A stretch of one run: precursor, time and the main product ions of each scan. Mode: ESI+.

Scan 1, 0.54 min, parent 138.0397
  Peak m/z  intensity
    56.965         50
    60.958          2
    67.054          2
    84.960        100
    90.948          5
    95.049          2
    97.991          6
   100.024          5
   102.970         15
   103.024          6
   115.024         18
   128.951          5
   133.035         55

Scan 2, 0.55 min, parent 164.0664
  Peak m/z  intensity
    82.014          7
   100.024         41
   105.022         12
   105.033          3
   107.001          3
   118.035         13
   123.032          4
   123.040          3
   133.016          3
   133.034          4
   135.032        100
   136.035          7
   146.030          4
   153.042         35

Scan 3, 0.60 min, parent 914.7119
  Peak m/z  intensity
    80.948         31
    82.945         12
    96.922         75
    98.919         34
   112.896        100
   114.893         45
   196.865         11
   206.894          5
   216.922         10
   254.824         18
   256.821         14
   258.818          5
   270.799          5
   272.795         10

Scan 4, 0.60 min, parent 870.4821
  Peak m/z  intensity
    80.948         47
    96.922        100
    98.919         31
   112.896         89
   114.893         36
   196.865         16
   198.862         22
   200.860         15
   206.894         19
   208.891         16
   254.824         25
   256.820         55
   258.818         34
   374.735         16

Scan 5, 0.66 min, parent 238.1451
  Peak m/z  intensity
    90.948          7
   107.950          6
   131.951          7
   133.966          7
   145.966         10
   149.961         10
   151.977         12
   163.977         18
   164.984         10
   165.992          5
   177.992        100
   179.971          6
   180.904          6
   208.003          8

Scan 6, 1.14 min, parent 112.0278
  Peak m/z  intensity
    56.965         16
    57.034          4
    74.975          2
    75.010         19
    84.015        100
    90.015          7
    93.020         83
    99.020          3
   112.028          3

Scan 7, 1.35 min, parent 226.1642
  Peak m/z  intensity
   152.987         19
   154.968          4
   164.985         24
   184.948        100
   197.013         29
   202.957          6
   207.055          7
   208.059         10
   209.012          8
   223.076         27

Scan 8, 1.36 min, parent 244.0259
  Peak m/z  intensity
   146.974          3
   158.981          4
   164.985         15
   188.924          2
   202.970          3
   203.000         11
   214.940          7
   218.995          2
   221.011        100
   244.027          3

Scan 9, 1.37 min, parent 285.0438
  Peak m/z  intensity
   154.982          8
   164.984         19
   192.980         11
   209.060         17
   211.056         25
   211.169          8
   221.010         30
   229.019        100
   239.021         19
   244.950         11
   247.075         18
   255.034         76
   265.086         75
   285.044         31

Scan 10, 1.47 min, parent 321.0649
  Peak m/z  intensity
   149.012          3
   154.981          3
   199.008         14
   211.008         14
   221.010          3
   228.023          6
   228.968         22
   229.018        100
   246.979         36
   247.029          3

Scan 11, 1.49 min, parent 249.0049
  Peak m/z  intensity
   164.985          7
   174.975         13
   191.000          5
   203.000         10
   203.076          2
   221.011        100
   221.087         25
   231.000          2
   249.008          2

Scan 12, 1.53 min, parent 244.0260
  Peak m/z  intensity
   116.963          3
   128.963          3
   146.974          3
   158.980          2
   164.985         15
   191.000          4
   203.000         14
   221.011        100
   221.086          2
   244.027          3

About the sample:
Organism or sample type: Ceratotherium simum
Mass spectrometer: Q Exactive
Preparation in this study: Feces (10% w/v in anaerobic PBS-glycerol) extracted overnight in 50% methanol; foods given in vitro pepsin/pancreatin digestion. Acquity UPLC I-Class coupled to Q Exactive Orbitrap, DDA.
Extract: 50% methanol
Method: LC-MS/MS, Q Exactive, DDA
Material: feces
Study: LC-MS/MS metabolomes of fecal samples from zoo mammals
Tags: Feces
Accession: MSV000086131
